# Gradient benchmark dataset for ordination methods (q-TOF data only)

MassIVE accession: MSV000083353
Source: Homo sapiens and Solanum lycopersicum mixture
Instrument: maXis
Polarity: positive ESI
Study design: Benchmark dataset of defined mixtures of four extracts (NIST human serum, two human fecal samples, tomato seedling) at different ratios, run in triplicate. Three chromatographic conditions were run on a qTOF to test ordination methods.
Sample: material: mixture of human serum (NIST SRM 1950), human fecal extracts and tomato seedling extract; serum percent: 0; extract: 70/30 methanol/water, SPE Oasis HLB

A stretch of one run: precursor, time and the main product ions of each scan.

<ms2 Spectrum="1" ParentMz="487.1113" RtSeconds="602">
<masses>81.074 135.115 161.008 189.017 203.176 209.044 227.025 247.929 264.921 287.154 301.059 302.978 349.200 356.344 397.117 397.178 453.800 485.115 485.303 485.360 487.112</masses>
<heights>66 56 55 75 84 49 63 58 50 58 48 49 56 75 52 48 53 1000 58 832 710</heights>
</ms2>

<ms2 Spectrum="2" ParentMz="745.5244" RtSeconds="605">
<masses>125.021 133.098 275.194 275.241 293.249 307.231 333.243 365.157 375.250 376.196 376.254 377.260 393.188 393.260 394.265 395.267 581.418</masses>
<heights>42 10 19 10 16 11 38 10 1000 13 257 27 23 960 268 40 18</heights>
</ms2>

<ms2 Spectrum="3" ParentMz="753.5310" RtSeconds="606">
<masses>81.070 113.060 125.018 137.055 155.071 169.157 184.073 237.083 237.108 375.250 376.251 377.267 385.222 394.278 401.266 402.268 403.282 404.285 567.322 643.457 653.413 672.989</masses>
<heights>14 11 37 11 12 14 11 12 12 1000 186 14 11 13 893 235 90 25 11 14 12 12</heights>
</ms2>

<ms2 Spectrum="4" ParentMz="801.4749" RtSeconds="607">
<masses>98.969 119.087 244.052 275.195 307.137 307.230 333.203 349.211 403.292 410.243 411.183 421.231 453.236 491.262 492.266 523.251 551.283 552.285 689.401 703.390 799.428 801.474</masses>
<heights>21 21 30 33 25 40 49 59 23 45 33 22 25 161 81 25 47 44 39 39 23 1000</heights>
</ms2>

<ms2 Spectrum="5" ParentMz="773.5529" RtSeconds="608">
<masses>184.069 285.098 333.234 334.249 385.204 391.273 393.260 394.266 395.133 395.273 401.269 402.265 403.281 404.283 405.287</masses>
<heights>11 10 34 19 11 10 1000 198 11 48 47 11 665 214 37</heights>
</ms2>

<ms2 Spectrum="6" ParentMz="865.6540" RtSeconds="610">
<masses>227.101 259.185 262.085 315.180 321.106 321.284 322.108 388.788 401.273 403.281 404.275 481.322 483.346 484.271 484.354 485.361 486.366 487.383 502.105 622.018 709.406 862.540</masses>
<heights>72 46 39 54 37 56 38 40 64 411 59 37 224 50 262 1000 364 67 49 44 39 86</heights>
</ms2>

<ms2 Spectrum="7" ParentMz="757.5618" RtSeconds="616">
<masses>121.100 335.258 341.242 377.264 379.282 380.286 381.182 381.280 401.265 402.202 402.270 403.272 405.288</masses>
<heights>11 20 23 12 413 83 11 15 1000 10 259 32 13</heights>
</ms2>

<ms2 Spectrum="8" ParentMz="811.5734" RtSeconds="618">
<masses>401.264 402.267 431.305 433.201 433.291 434.295 435.299 437.199</masses>
<heights>217 63 10 12 1000 246 41 11</heights>
</ms2>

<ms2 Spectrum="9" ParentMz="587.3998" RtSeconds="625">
<masses>95.048 98.975 113.059 177.007 188.115 197.122 201.010 209.120 210.124 218.124 219.019 301.253 333.210 357.210 361.203 375.222 376.223 398.258 398.759 399.220 417.232 558.016</masses>
<heights>90 168 196 78 169 145 67 1000 77 660 176 127 132 317 110 737 269 330 119 312 216 95</heights>
</ms2>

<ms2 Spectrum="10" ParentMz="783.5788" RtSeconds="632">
<masses>125.021 306.272 345.270 401.266 402.270 403.272 405.297 406.301 407.307 421.265</masses>
<heights>15 14 16 987 286 35 1000 76 16 11</heights>
</ms2>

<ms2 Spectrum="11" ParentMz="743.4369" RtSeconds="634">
<masses>147.117 161.135 185.042 203.045 207.139 243.085 247.132 261.223 335.263 336.259 363.220 365.144 405.291 465.210 466.215 497.306 519.292 520.240 520.297 521.300 581.387 743.434</masses>
<heights>12 10 14 8 10 10 30 21 20 10 9 11 18 126 18 15 193 9 70 10 17 1000</heights>
</ms2>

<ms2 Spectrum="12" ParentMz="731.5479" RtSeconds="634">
<masses>159.117 260.236 287.192 294.149 299.204 301.001 345.238 349.204 349.281 350.280 351.151 377.170 377.266 378.272 379.209 379.275 394.260 417.254 450.122 452.250 585.510 621.988</masses>
<heights>31 37 35 32 31 30 39 33 36 43 38 32 1000 372 32 54 30 46 33 30 33 31</heights>
</ms2>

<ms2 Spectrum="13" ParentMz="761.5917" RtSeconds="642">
<masses>305.284 377.264 378.270 379.281 380.285 381.284 405.297 406.300 407.303</masses>
<heights>15 179 46 446 101 11 1000 247 40</heights>
</ms2>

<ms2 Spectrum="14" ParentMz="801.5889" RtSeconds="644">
<masses>125.022 156.117 209.952 337.203 359.247 377.262 379.144 401.269 402.266 405.298 406.248 406.297 411.208 413.231 416.254 417.266 419.275 420.279 421.286 491.274 798.443 799.468</masses>
<heights>37 31 33 57 57 42 33 78 107 457 31 130 35 33 35 45 1000 265 70 52 46 176</heights>
</ms2>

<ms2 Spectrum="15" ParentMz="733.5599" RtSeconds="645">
<masses>319.260 377.266 378.268 379.279 380.285</masses>
<heights>17 1000 267 158 28</heights>
</ms2>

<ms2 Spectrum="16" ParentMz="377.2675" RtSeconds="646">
<masses>92.055 95.049 95.086 143.003 156.985 183.036 189.007 200.999 209.056 215.030 217.021 219.212 227.054 255.063 266.037 295.262 319.194 333.149 334.169 335.166 352.182 377.266</masses>
<heights>54 61 63 52 77 81 59 66 53 69 70 56 60 66 55 157 69 195 111 263 57 1000</heights>
</ms2>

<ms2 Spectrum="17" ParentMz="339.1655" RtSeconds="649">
<masses>130.999 140.985 142.999 153.023 155.000 157.015 161.011 167.004 168.996 170.995 171.029 174.989 176.986 182.996 183.029 185.011 187.003 189.006 191.001 201.005 203.017 337.207</masses>
<heights>442 462 252 270 228 240 228 268 252 425 241 665 357 298 306 373 292 1000 665 246 335 312</heights>
</ms2>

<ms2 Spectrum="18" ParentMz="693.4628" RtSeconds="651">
<masses>174.994 185.014 189.004 190.997 199.016 225.042 227.038 239.058 241.060 253.075 267.084 335.166 336.166 337.107 337.165 338.171 339.163 341.171 355.194 411.218 413.213 622.030</masses>
<heights>71 138 241 112 95 318 114 151 78 73 97 259 185 82 1000 231 447 72 236 104 80 91</heights>
</ms2>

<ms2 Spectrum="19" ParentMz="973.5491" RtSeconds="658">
<masses>119.087 133.098 229.140 261.036 276.200 304.270 350.158 385.271 403.283 455.225 525.128 610.267 631.862 681.350 682.379 695.325 696.324 811.499 969.576 970.581 971.579 973.547</masses>
<heights>17 23 16 18 17 17 20 17 31 20 17 17 17 29 27 33 19 23 20 18 34 1000</heights>
</ms2>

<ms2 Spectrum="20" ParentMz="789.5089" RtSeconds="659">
<masses>184.074 219.174 227.126 257.192 275.200 276.214 335.257 336.264 349.240 403.282 404.285 405.289 406.291 407.281 407.305 409.293 410.297 437.221 609.454 610.451 786.490 787.478</masses>
<heights>87 349 61 68 156 57 343 81 165 1000 991 610 249 56 61 935 285 53 134 68 185 99</heights>
</ms2>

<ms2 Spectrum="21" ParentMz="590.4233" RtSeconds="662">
<masses>98.974 116.984 189.123 198.127 210.127 219.016 219.133 303.265 321.278 322.283 335.224 359.226 360.227 363.221 377.236 378.241 400.273 400.775 401.236 402.239 419.246 420.250</masses>
<heights>65 57 149 73 1000 137 307 73 328 73 174 926 191 87 819 183 375 111 386 130 260 84</heights>
</ms2>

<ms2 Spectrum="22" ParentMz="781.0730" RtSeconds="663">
<masses>210.128 219.133 321.279 359.225 400.274 400.776 401.237 401.276 403.281 404.285 419.246</masses>
<heights>49 28 17 13 160 80 13 27 1000 151 10</heights>
</ms2>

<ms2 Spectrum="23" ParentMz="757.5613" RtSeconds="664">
<masses>377.265 378.269 403.282 404.285 405.287</masses>
<heights>270 56 1000 229 51</heights>
</ms2>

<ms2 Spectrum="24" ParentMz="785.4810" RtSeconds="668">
<masses>127.039 184.073 233.190 243.080 259.208 307.226 317.211 333.247 335.257 349.243 403.282 404.282 405.298 429.264 469.290 491.260 492.267 493.262 535.287 536.288 609.456 785.478</masses>
<heights>8 26 8 8 8 26 19 10 35 10 158 42 15 10 9 221 62 8 65 30 9 1000</heights>
</ms2>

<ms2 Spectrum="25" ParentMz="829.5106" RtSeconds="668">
<masses>95.087 121.103 202.990 203.179 230.085 269.171 281.034 309.179 333.209 377.270 381.306 507.405 519.294 520.286 520.323 521.291 551.281 552.283 667.463 731.445 827.532 829.504</masses>
<heights>10 11 11 16 14 15 10 12 56 12 11 21 162 32 23 10 77 26 16 11 11 1000</heights>
</ms2>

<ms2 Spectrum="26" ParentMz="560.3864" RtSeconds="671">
<masses>113.060 173.011 183.033 185.026 187.024 189.021 197.050 201.041 209.083 211.061 211.079 221.086 253.259 277.252 278.255 279.151 295.262 309.172 366.190 383.211 409.207 411.208</masses>
<heights>198 102 149 84 75 63 149 68 166 103 80 58 64 1000 352 89 214 107 68 67 57 69</heights>
</ms2>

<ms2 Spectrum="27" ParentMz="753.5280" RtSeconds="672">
<masses>125.016 219.208 277.181 277.252 292.257 295.266 296.276 327.173 342.286 377.170 377.266 378.266 379.269 395.276 397.176 397.205 399.250 400.251 401.259 403.281 653.434 654.438</masses>
<heights>21 12 24 15 11 19 13 12 17 11 1000 233 27 16 16 12 747 167 32 110 19 12</heights>
</ms2>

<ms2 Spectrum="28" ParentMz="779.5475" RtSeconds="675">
<masses>105.067 133.099 149.105 184.073 231.174 253.149 273.182 289.178 291.198 307.231 335.149 355.153 355.265 365.232 392.282 399.250 400.256 403.234 403.281 404.283 405.294 597.419</masses>
<heights>35 31 30 58 44 79 53 30 49 86 31 28 30 43 48 671 198 31 1000 166 68 46</heights>
</ms2>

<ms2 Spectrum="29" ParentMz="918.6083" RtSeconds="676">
<masses>117.071 210.142 283.159 319.240 337.254 338.256 339.272 355.269 357.284 358.284 490.226 490.295 491.300 492.289 508.307 509.305 526.326 864.563 865.555 900.584 901.572 918.610</masses>
<heights>38 37 45 68 203 99 46 49 37 36 60 1000 289 77 158 48 56 57 37 43 36 41</heights>
</ms2>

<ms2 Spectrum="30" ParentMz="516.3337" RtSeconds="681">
<masses>91.052 104.035 106.065 132.042 134.059 135.062 144.056 153.047 160.040 161.046 178.050 179.053 180.062 196.061 197.066 236.950 238.025 238.070 239.077 256.266 283.256 316.287</masses>
<heights>32 33 52 115 433 70 41 53 732 74 1000 55 55 175 68 39 36 640 71 41 44 40</heights>
</ms2>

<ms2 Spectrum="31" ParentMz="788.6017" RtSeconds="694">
<masses>178.121 184.075 192.137 206.156 220.170 221.175 222.179 236.164 249.162 250.177 251.180 257.249 266.174 273.187 275.201 389.303 403.280 404.287 405.284 407.294 408.311 785.450</masses>
<heights>118 164 92 74 118 156 69 329 61 905 124 74 160 62 62 61 1000 523 260 71 63 105</heights>
</ms2>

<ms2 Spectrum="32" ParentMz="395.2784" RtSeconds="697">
<masses>116.974 131.001 143.002 145.016 148.962 157.015 158.996 161.011 170.997 173.012 174.990 176.986 177.006 181.053 185.010 187.025 189.005 191.000 195.070 199.026 203.019 395.278</masses>
<heights>232 169 193 168 245 165 211 173 184 340 1000 254 371 201 350 155 862 187 152 235 272 237</heights>
</ms2>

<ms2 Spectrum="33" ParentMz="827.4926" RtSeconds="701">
<masses>91.037 149.134 187.038 291.196 331.181 337.269 357.284 363.302 381.313 382.312 399.329 407.317 408.318 440.273 497.315 519.294 520.295 549.265 550.258 571.478 825.580 827.488</masses>
<heights>14 13 13 16 21 16 17 11 60 14 15 20 11 17 10 203 78 65 15 13 14 1000</heights>
</ms2>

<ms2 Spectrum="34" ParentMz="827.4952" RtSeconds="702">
<masses>149.139 184.077 215.176 243.087 305.973 319.262 331.188 332.185 335.258 358.285 381.317 382.308 399.326 407.317 414.298 440.290 519.295 520.291 549.265 550.276 665.443 827.489</masses>
<heights>14 13 12 18 17 11 47 12 18 12 26 15 22 26 13 11 192 45 75 16 16 1000</heights>
</ms2>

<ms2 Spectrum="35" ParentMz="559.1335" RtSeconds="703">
<masses>177.157 223.064 224.064 225.044 226.042 227.044 266.994 283.053 285.014 286.014 287.009 299.059 300.064 301.059 302.060 355.070 356.072 357.071 358.069 361.037 375.072 559.133</masses>
<heights>16 67 23 77 29 39 15 24 25 19 41 28 17 64 19 22 23 60 25 14 16 1000</heights>
</ms2>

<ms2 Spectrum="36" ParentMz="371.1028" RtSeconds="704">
<masses>167.054 168.052 169.031 225.042 250.965 265.023 266.997 268.002 268.977 269.982 270.971 281.051 283.032 284.031 285.010 286.010 287.009 299.063 300.062 301.056 303.022 355.077</masses>
<heights>97 35 36 56 38 50 267 56 227 98 43 113 135 43 1000 234 131 375 115 71 87 49</heights>
</ms2>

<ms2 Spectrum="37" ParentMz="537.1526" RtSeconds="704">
<masses>167.056 207.033 223.063 224.063 225.044 226.046 227.037 266.999 268.985 281.052 285.010 286.008 287.007 299.062 300.063 301.056 303.021 355.071 356.070 357.067 359.029 371.101</masses>
<heights>123 78 583 127 790 177 111 244 75 143 968 210 168 794 238 83 155 1000 341 224 100 114</heights>
</ms2>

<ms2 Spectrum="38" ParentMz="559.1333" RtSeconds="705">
<masses>209.028 223.063 224.063 225.044 226.045 227.038 228.041 285.011 286.007 287.008 288.011 299.064 300.060 301.059 302.062 355.069 356.071 357.064 358.067 359.069 373.109 559.130</masses>
<heights>9 43 30 60 27 50 13 25 14 35 9 32 26 57 18 14 27 50 22 13 9 1000</heights>
</ms2>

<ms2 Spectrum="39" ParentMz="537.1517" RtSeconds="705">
<masses>167.056 207.032 223.063 224.065 225.044 226.043 227.040 266.999 281.052 285.010 286.009 287.006 299.062 300.062 301.060 303.020 355.070 356.069 357.068 359.029 371.101 373.083</masses>
<heights>100 75 655 162 715 120 95 217 142 1000 228 131 806 230 127 114 949 315 162 76 92 69</heights>
</ms2>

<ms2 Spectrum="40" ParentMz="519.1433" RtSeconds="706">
<masses>147.066 149.045 167.055 207.030 225.046 227.022 239.096 265.022 281.051 282.053 283.031 299.062 300.064 301.059 326.959 344.974 345.988 346.970 359.033 379.279 399.003 415.032</masses>
<heights>48 146 338 35 133 39 70 32 153 59 147 1000 199 98 63 164 39 35 57 33 31 44</heights>
</ms2>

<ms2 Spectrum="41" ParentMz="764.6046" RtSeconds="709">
<masses>149.101 178.116 192.132 194.116 201.163 221.175 236.166 247.170 248.162 250.178 251.178 266.172 355.258 362.303 379.282 380.286 381.296 407.314 408.314 409.314 582.419 653.437</masses>
<heights>18 20 21 16 18 22 29 16 17 72 21 23 17 25 1000 194 32 450 69 17 16 58</heights>
</ms2>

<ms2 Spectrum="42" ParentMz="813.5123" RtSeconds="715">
<masses>119.087 153.000 159.115 161.137 167.077 184.073 211.095 317.209 393.212 519.292 520.295 521.314 531.314 532.331 535.288 536.287 576.885 651.449 684.475 810.545 811.498 813.509</masses>
<heights>14 10 12 19 10 55 11 10 11 149 52 18 11 10 103 40 11 10 14 10 54 1000</heights>
</ms2>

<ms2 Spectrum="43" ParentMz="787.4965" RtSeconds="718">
<masses>184.072 307.223 357.194 365.143 391.279 405.296 406.304 407.311 447.307 448.309 491.257 492.262 493.277 509.269 519.292 520.297 535.286 545.422 784.468 785.299 785.478 787.493</masses>
<heights>61 27 21 35 31 116 24 24 45 23 199 65 30 44 41 20 116 26 80 19 1000 427</heights>
</ms2>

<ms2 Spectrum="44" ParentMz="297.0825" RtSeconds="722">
<masses>123.043 203.881 207.034 210.014 223.024 225.042 226.040 227.024 229.003 231.878 241.009 248.990 250.990 265.020 266.999 267.995 268.993 281.025 281.052 283.033 284.030 285.026</masses>
<heights>63 123 139 90 73 406 131 68 80 72 62 235 62 205 627 70 205 84 278 1000 299 93</heights>
</ms2>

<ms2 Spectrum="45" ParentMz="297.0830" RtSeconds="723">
<masses>183.854 192.985 207.033 217.845 219.093 220.887 221.894 225.043 227.018 227.160 248.988 250.981 254.971 265.020 266.021 266.998 267.997 268.990 281.055 283.033 284.031 285.018</masses>
<heights>73 113 152 67 56 85 88 656 163 59 178 93 72 256 112 1000 184 168 239 769 299 103</heights>
</ms2>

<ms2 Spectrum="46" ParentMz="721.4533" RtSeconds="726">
<masses>183.031 184.075 187.029 195.065 201.042 209.083 211.065 215.059 223.090 237.114 251.127 305.282 337.120 337.202 339.140 361.204 379.216 405.298 439.245 465.214 497.300 721.447</masses>
<heights>170 208 139 112 190 86 119 235 78 113 115 74 118 118 148 86 157 84 89 145 158 1000</heights>
</ms2>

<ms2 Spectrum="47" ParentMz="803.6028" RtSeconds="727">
<masses>125.021 184.075 261.260 283.999 285.231 289.188 290.208 313.272 335.255 361.274 405.214 405.297 406.300 407.298 419.234 419.275 421.292 422.298 423.233 423.291 495.277 521.199</masses>
<heights>14 37 16 20 18 15 13 23 14 49 21 983 251 27 14 20 1000 247 14 37 14 16</heights>
</ms2>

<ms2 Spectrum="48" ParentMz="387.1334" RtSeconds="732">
<masses>95.082 147.068 148.074 149.045 150.048 150.970 161.136 167.055 168.057 169.052 176.973 178.968 225.043 266.994 281.051 282.050 283.030 284.037 299.060 300.058 301.043 369.348</masses>
<heights>52 137 67 382 79 57 52 1000 119 54 96 69 182 92 124 59 327 61 729 117 67 55</heights>
</ms2>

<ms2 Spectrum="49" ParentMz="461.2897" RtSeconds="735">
<masses>97.090 110.103 134.075 137.089 147.113 157.104 165.093 166.094 168.068 177.091 183.971 189.136 191.103 203.111 225.044 249.013 293.811 342.098 401.272 414.338 437.163 461.284</masses>
<heights>63 56 55 71 52 54 1000 153 58 60 54 65 63 88 77 55 53 55 120 79 54 220</heights>
</ms2>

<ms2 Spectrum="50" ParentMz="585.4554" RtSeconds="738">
<masses>93.070 109.100 119.084 121.103 133.102 143.086 145.101 147.118 149.133 159.117 161.133 171.116 173.135 175.148 187.148 201.165 213.164 221.152 307.231 335.257 558.018 585.456</masses>
<heights>249 468 347 244 347 282 411 401 355 414 342 255 448 267 332 313 248 336 233 467 448 1000</heights>
</ms2>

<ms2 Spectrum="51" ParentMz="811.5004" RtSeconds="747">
<masses>85.030 97.101 159.059 184.072 232.214 247.180 262.244 315.190 323.214 333.212 335.252 337.272 357.276 378.302 497.304 519.299 520.296 533.282 649.453 807.520 808.526 811.496</masses>
<heights>37 33 29 90 30 33 33 55 31 35 29 30 39 56 29 86 122 117 31 30 57 1000</heights>
</ms2>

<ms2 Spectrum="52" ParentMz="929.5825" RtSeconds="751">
<masses>107.084 133.102 145.101 146.105 159.116 161.133 179.143 189.164 219.174 220.178 233.151 239.234 257.184 275.201 276.203 313.273 314.273 349.235 350.236 587.465 588.470 589.470</masses>
<heights>43 68 45 42 52 44 78 54 340 50 45 52 41 773 149 555 162 424 88 1000 326 54</heights>
</ms2>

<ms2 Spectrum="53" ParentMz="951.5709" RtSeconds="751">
<masses>163.113 181.125 223.106 237.172 263.120 275.198 353.264 365.142 472.181 487.167 494.281 535.326 559.229 660.359 695.313 697.373 811.442 811.496 812.495 813.488 951.569</masses>
<heights>47 34 27 26 26 38 25 26 24 29 24 25 25 27 71 24 31 61 66 24 1000</heights>
</ms2>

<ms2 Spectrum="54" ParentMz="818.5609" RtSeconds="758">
<masses>124.076 262.255 269.140 280.263 299.194 299.257 300.258 360.231 361.241 404.339 422.325 423.326 520.311 521.309 560.903 640.435 640.474 641.475 658.483 659.480 815.527 816.538</masses>
<heights>66 271 61 230 55 1000 139 171 68 59 188 190 65 74 66 70 98 93 217 164 151 99</heights>
</ms2>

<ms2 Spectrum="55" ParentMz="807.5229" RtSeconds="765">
<masses>139.117 162.902 180.099 184.074 279.231 280.262 285.241 289.222 301.152 313.277 333.213 405.294 406.312 411.229 423.308 424.315 425.323 497.311 551.279 584.249 805.461 807.520</masses>
<heights>39 41 51 406 35 49 39 50 86 35 56 276 45 38 336 111 44 125 141 36 34 1000</heights>
</ms2>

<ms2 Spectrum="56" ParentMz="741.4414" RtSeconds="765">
<masses>95.093 135.081 135.116 142.939 147.122 159.063 177.130 195.066 227.179 277.179 277.219 307.227 308.292 317.184 335.178 341.147 423.311 491.262 492.260 629.438 630.432 631.448</masses>
<heights>82 108 118 80 80 99 85 121 103 114 81 203 87 84 128 84 106 1000 297 607 151 105</heights>
</ms2>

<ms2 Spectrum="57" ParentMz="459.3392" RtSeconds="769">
<masses>137.057 141.020 144.080 171.098 193.087 194.089 221.113 223.083 224.094 225.104 231.120 237.099 238.104 263.077 277.219 293.306 298.846 322.201 361.221 377.713 431.343 459.336</masses>
<heights>39 42 66 44 49 40 44 90 1000 268 46 229 47 46 39 40 42 41 50 38 130 542</heights>
</ms2>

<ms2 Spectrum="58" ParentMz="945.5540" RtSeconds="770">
<masses>112.046 160.042 191.146 225.222 239.972 248.060 258.237 385.265 405.134 457.368 597.521 598.686 627.157 667.328 668.331 681.344 682.357 783.494 805.520 945.548</masses>
<heights>35 30 27 38 29 31 31 34 29 29 27 31 28 97 36 61 36 57 27 1000</heights>
</ms2>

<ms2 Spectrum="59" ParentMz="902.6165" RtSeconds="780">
<masses>149.133 161.133 215.179 236.091 321.257 322.259 339.268 340.269 357.279 358.282 410.236 492.311 493.314 494.317 510.322 848.586 849.575 866.597 867.594 884.595 885.608 902.611</masses>
<heights>15 15 27 26 45 15 147 25 100 23 16 1000 346 63 42 37 18 28 16 22 20 22</heights>
</ms2>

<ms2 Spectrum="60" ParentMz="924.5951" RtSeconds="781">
<masses>147.072 149.136 171.121 215.117 242.224 251.218 258.147 276.204 284.966 330.130 365.241 487.348 492.303 532.300 600.140 703.315 881.315 922.013 922.563 922.975 923.032 924.593</masses>
<heights>19 21 17 19 19 17 20 18 24 18 19 20 27 82 17 20 19 117 18 19 25 1000</heights>
</ms2>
